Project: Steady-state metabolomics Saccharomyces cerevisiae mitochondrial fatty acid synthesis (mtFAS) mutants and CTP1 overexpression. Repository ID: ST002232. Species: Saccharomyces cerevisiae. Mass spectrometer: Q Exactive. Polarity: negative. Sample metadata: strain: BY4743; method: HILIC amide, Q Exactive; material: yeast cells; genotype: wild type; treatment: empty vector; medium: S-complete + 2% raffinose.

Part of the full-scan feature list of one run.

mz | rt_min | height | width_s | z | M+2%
90.010 | 4.61 | 2.2e7 | 1 | - | -
109.041 | 4.63 | 2.2e7 | 3 | - | -
528.286 | 4.64 | 2.1e7 | 6 | 1 | 30
83.025 | 4.65 | 4.4e7 | 1 | - | -
134.895 | 4.67 | 2.5e7 | 1 | - | -
134.895 | 4.72 | 2.7e7 | 2 | - | -
131.037 | 4.73 | 5.1e7 | 1 | - | -
90.010 | 4.73 | 2.3e7 | 1 | - | -
107.037 | 4.75 | 9.9e7 | 1 | 1 | -
131.036 | 4.75 | 7.3e7 | 1 | 1 | -
145.052 | 4.75 | 5.4e7 | 1 | 1 | -
83.025 | 4.75 | 5.2e7 | 1 | 1 | -
130.041 | 4.75 | 4.8e7 | 1 | 1 | 10
118.041 | 4.75 | 4.4e7 | 1 | 1 | -
121.052 | 4.75 | 4.2e7 | 1 | 1 | -
157.052 | 4.75 | 3.8e7 | 1 | 1 | -
107.045 | 4.75 | 3.2e7 | 1 | - | -
90.010 | 4.75 | 2.8e7 | 1 | - | -
172.063 | 4.75 | 2.5e7 | 1 | 1 | -
134.036 | 4.75 | 2.0e7 | 2 | - | -
131.037 | 4.79 | 5.6e7 | 2 | - | -
131.037 | 4.83 | 5.4e7 | 2 | 1 | -
130.041 | 4.83 | 4.4e7 | 4 | 1 | 9
121.052 | 4.83 | 3.6e7 | 2 | 1 | -
90.010 | 4.83 | 2.2e7 | 2 | - | -
107.037 | 4.83 | 8.0e7 | 1 | 1 | -
83.025 | 4.83 | 6.4e7 | 1 | 1 | -
145.052 | 4.83 | 5.4e7 | 1 | 1 | -
118.041 | 4.83 | 4.0e7 | 1 | 1 | -
107.045 | 4.83 | 3.3e7 | 1 | - | -
478.294 | 4.84 | 2.7e7 | 12 | - | -
83.025 | 4.85 | 5.1e7 | 1 | 1 | 1
91.030 | 4.85 | 2.3e7 | 8 | - | -
107.037 | 4.86 | 7.2e7 | 1 | - | -
131.037 | 4.86 | 5.0e7 | 1 | 1 | -
107.045 | 4.86 | 3.0e7 | 1 | 1 | 78
90.010 | 4.86 | 2.2e7 | 1 | - | -
107.037 | 4.87 | 1.1e8 | 2 | 1 | -
131.036 | 4.87 | 7.4e7 | 1 | 1 | -
145.052 | 4.87 | 6.3e7 | 2 | - | -
83.025 | 4.87 | 5.8e7 | 2 | - | -
90.010 | 4.87 | 2.8e7 | 1 | - | -
131.037 | 4.89 | 2.8e7 | 1 | - | -
552.331 | 4.92 | 2.0e7 | 3 | - | -
107.037 | 4.93 | 9.0e7 | 3 | 1 | -
131.037 | 4.93 | 7.1e7 | 1 | 1 | -
83.025 | 4.93 | 6.6e7 | 2 | - | -
145.052 | 4.93 | 6.2e7 | 3 | 1 | -
121.052 | 4.93 | 4.3e7 | 3 | - | -
107.045 | 4.93 | 3.5e7 | 3 | - | -
90.010 | 4.93 | 2.8e7 | 2 | - | -
172.063 | 4.93 | 2.5e7 | 1 | 1 | -
130.041 | 4.95 | 5.0e7 | 3 | 1 | -
118.041 | 4.95 | 4.5e7 | 3 | 1 | 3
157.052 | 4.95 | 3.6e7 | 3 | 1 | -
83.025 | 4.97 | 5.8e7 | 2 | - | -
83.025 | 4.99 | 3.9e7 | 1 | - | -
109.041 | 5.00 | 2.0e7 | 2 | - | -
106.041 | 5.00 | 5.9e8 | 2 | - | -
131.037 | 5.05 | 5.4e7 | 2 | 1 | 9
90.010 | 5.05 | 2.1e7 | 1 | 1 | -
121.052 | 5.14 | 3.4e7 | 2 | - | -
107.037 | 5.14 | 9.2e7 | 4 | - | -
131.037 | 5.14 | 5.6e7 | 3 | 1 | 9
145.052 | 5.14 | 5.6e7 | 4 | - | -
83.025 | 5.14 | 5.0e7 | 2 | 1 | -
130.041 | 5.14 | 4.3e7 | 3 | 1 | 9
157.052 | 5.14 | 3.6e7 | 4 | - | -
118.041 | 5.14 | 3.5e7 | 3 | - | -
107.045 | 5.14 | 2.9e7 | 3 | - | -
120.057 | 5.14 | 2.8e7 | 2 | - | -
90.010 | 5.14 | 2.3e7 | 2 | - | -
172.063 | 5.14 | 2.3e7 | 4 | - | -
91.030 | 5.14 | 2.1e7 | 5 | - | -
134.047 | 5.16 | 5.8e8 | 11 | - | -
106.041 | 5.17 | 4.6e8 | 1 | - | -
109.041 | 5.17 | 2.2e7 | 15 | - | -
131.037 | 5.18 | 4.1e7 | 1 | 1 | 9
135.051 | 5.19 | 3.0e7 | 12 | - | -
83.025 | 5.22 | 5.2e7 | 2 | - | -
131.037 | 5.22 | 5.5e7 | 2 | - | -
90.010 | 5.22 | 2.0e7 | 2 | 1 | -
131.037 | 5.24 | 7.3e7 | 1 | 1 | -
90.010 | 5.24 | 2.8e7 | 1 | - | -
134.895 | 5.25 | 2.8e7 | 2 | - | -
92.026 | 5.25 | 2.3e7 | 1 | - | -
83.025 | 5.33 | 5.6e7 | 2 | - | -
107.045 | 5.33 | 3.2e7 | 3 | - | -
107.037 | 5.35 | 7.5e7 | 3 | 1 | 24
131.037 | 5.35 | 5.8e7 | 2 | 1 | 10
145.052 | 5.35 | 4.7e7 | 3 | 1 | -
130.041 | 5.35 | 4.3e7 | 3 | - | -
121.052 | 5.35 | 3.9e7 | 2 | 1 | -
118.041 | 5.35 | 3.8e7 | 3 | 1 | -
157.052 | 5.35 | 3.3e7 | 2 | 1 | -
90.010 | 5.35 | 2.1e7 | 2 | 1 | -
92.026 | 5.37 | 2.9e7 | 7 | - | -
90.010 | 5.39 | 2.5e7 | 3 | - | -
83.025 | 5.41 | 4.6e7 | 2 | - | -
106.041 | 5.46 | 6.7e8 | 1 | - | -
